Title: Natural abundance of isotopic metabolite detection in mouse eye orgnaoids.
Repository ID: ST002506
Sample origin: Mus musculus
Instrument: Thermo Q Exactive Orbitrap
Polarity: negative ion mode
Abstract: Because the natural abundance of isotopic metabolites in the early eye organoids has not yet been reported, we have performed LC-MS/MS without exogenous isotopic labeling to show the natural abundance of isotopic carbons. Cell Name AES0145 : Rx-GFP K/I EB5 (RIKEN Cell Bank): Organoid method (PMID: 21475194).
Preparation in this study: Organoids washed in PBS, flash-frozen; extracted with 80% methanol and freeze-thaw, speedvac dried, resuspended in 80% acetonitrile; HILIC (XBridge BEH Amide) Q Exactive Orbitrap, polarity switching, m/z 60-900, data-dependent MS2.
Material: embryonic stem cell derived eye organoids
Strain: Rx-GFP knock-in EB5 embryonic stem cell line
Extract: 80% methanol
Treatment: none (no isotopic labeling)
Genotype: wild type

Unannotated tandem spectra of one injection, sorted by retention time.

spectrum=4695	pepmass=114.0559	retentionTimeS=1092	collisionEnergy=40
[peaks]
68.051[24];
114.056[1000]
//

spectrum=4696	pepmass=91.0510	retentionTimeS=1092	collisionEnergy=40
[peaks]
50.046[10];
51.009[9];
91.051[1000]
//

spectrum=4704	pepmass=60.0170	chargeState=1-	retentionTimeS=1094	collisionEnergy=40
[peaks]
60.017[1000]
//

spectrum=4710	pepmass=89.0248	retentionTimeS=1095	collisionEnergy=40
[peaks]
89.025[1000]
//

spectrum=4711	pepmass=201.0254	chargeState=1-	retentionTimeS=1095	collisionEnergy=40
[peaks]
59.014[1000];
157.036[92];
201.025[34]
//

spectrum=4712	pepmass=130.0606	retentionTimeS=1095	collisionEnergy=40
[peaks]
53.923[216];
70.048[241];
83.052[217];
99.048[1000];
130.061[763]
//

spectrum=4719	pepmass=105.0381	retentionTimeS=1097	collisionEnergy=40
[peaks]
58.029[45];
61.020[436];
76.040[1000];
97.012[23];
105.038[456]
//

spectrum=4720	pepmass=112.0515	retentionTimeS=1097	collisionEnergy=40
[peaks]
68.002[28];
112.052[1000]
//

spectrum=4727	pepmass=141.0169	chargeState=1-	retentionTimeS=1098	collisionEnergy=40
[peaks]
59.014[1000]
//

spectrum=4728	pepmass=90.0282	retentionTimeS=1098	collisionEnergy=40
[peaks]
54.580[15];
54.586[17];
79.335[16];
83.293[16];
85.625[16];
90.028[1000]
//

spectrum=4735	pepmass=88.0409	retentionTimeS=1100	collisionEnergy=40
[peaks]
63.544[14];
70.525[16];
76.025[19];
82.436[15];
88.041[1000]
//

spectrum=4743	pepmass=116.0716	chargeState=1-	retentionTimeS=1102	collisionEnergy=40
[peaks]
71.401[12];
75.438[12];
78.051[11];
78.563[11];
83.586[15];
94.915[12];
105.476[13];
116.072[1000]
//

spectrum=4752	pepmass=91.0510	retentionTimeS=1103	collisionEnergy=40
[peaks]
63.952[11];
86.058[12];
91.051[1000]
//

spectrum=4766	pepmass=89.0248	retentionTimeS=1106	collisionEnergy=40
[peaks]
60.656[18];
66.093[18];
71.483[19];
85.758[22];
87.009[26];
89.025[1000]
//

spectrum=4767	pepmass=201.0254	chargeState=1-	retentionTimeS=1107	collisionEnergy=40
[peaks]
59.014[1000];
157.036[109];
201.025[26]
//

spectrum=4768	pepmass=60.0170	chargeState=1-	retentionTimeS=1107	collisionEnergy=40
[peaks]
60.017[1000]
//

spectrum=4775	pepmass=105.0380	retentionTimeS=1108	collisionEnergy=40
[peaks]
58.029[31];
60.013[31];
61.020[502];
76.040[1000];
105.038[347]
//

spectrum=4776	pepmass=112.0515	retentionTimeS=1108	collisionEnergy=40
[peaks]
68.002[24];
112.052[1000]
//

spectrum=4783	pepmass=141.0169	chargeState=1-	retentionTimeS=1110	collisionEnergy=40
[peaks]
59.014[1000]
//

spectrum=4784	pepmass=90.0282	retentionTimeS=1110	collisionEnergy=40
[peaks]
57.327[18];
77.456[20];
77.709[20];
90.028[1000]
//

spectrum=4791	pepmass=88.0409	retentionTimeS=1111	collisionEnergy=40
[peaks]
50.300[12];
76.286[16];
81.588[19];
88.041[1000]
//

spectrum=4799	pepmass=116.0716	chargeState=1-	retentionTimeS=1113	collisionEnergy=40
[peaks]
58.698[12];
69.304[14];
72.301[16];
74.156[13];
78.368[14];
100.836[16];
110.864[16];
116.072[1000]
//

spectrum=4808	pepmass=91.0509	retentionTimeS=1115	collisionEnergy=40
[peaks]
57.910[13];
57.937[13];
91.051[1000]
//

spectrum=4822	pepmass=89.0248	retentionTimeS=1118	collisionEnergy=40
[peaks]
50.564[17];
52.116[22];
71.819[23];
89.025[1000]
//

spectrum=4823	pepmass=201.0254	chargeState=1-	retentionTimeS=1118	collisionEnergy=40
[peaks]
59.014[1000];
157.036[109];
201.025[29]
//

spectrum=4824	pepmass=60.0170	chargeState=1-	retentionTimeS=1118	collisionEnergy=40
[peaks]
60.017[1000]
//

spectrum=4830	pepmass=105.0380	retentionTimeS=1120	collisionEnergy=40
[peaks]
56.987[30];
58.029[27];
61.020[575];
68.894[34];
76.040[1000];
105.038[481]
//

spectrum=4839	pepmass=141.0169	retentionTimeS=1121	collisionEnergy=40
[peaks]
59.014[1000]
//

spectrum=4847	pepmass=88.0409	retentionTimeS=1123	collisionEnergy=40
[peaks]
57.867[13];
88.041[1000]
//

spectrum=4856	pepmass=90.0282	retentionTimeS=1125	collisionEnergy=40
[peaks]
54.010[16];
63.964[17];
72.017[25];
86.915[18];
90.028[1000]
//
